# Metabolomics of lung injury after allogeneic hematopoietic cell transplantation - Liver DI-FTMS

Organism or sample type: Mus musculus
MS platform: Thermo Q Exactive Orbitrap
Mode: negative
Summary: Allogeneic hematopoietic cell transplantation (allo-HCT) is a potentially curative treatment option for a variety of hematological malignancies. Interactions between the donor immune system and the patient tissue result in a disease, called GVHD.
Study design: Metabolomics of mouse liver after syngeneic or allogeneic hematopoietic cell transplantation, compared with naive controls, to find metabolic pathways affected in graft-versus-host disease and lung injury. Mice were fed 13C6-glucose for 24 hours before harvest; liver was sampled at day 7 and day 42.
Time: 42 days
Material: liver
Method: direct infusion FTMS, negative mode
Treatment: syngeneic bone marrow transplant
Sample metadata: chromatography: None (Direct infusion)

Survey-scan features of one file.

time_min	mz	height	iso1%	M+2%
4.29	792.520	1.6e5	-	-
4.29	723.982	1.2e5	-	-
4.29	889.574	8.2e4	-	-
4.29	871.524	6.8e4	-	-
4.38	875.587	9.5e4	-	-
4.38	1487.696	7.0e4	-	-
4.47	805.585	1.2e5	-	-
4.47	654.487	9.0e4	-	-
4.47	884.539	8.7e4	-	-
4.56	854.596	1.1e5	-	-
4.74	886.555	1.3e6	-	-
4.74	852.591	1.9e5	-	-
4.74	806.589	1.0e5	-	-
4.74	736.521	8.9e4	-	-
4.74	911.797	7.7e4	-	-
4.83	829.594	1.5e5	-	-
4.83	1087.837	8.6e4	-	-
4.83	741.528	8.1e4	-	-
4.83	865.536	7.7e4	-	-
4.83	737.589	7.4e4	-	-
4.83	810.602	7.1e4	-	-
4.83	860.618	6.7e4	-	-
4.92	216.082	7.7e5	-	-
4.92	831.598	8.5e4	-	-
5.01	1454.702	8.2e4	-	-
5.10	892.726	1.6e5	-	-
5.10	902.608	7.9e4	-	-
5.10	773.535	6.9e4	-	-
5.18	1522.691	8.7e4	-	-
5.18	819.520	8.2e4	-	-
5.18	771.520	8.0e4	-	-
5.27	723.480	1.5e5	-	-
5.27	875.583	8.9e4	-	-
5.27	888.571	8.2e4	-	-
5.27	633.497	8.1e4	-	-
5.27	530.303	7.7e4	-	-
5.27	317.226	6.9e4	-	-
5.36	827.581	2.2e5	-	-
5.36	792.547	8.9e4	-	-
5.36	832.603	7.7e4	-	-
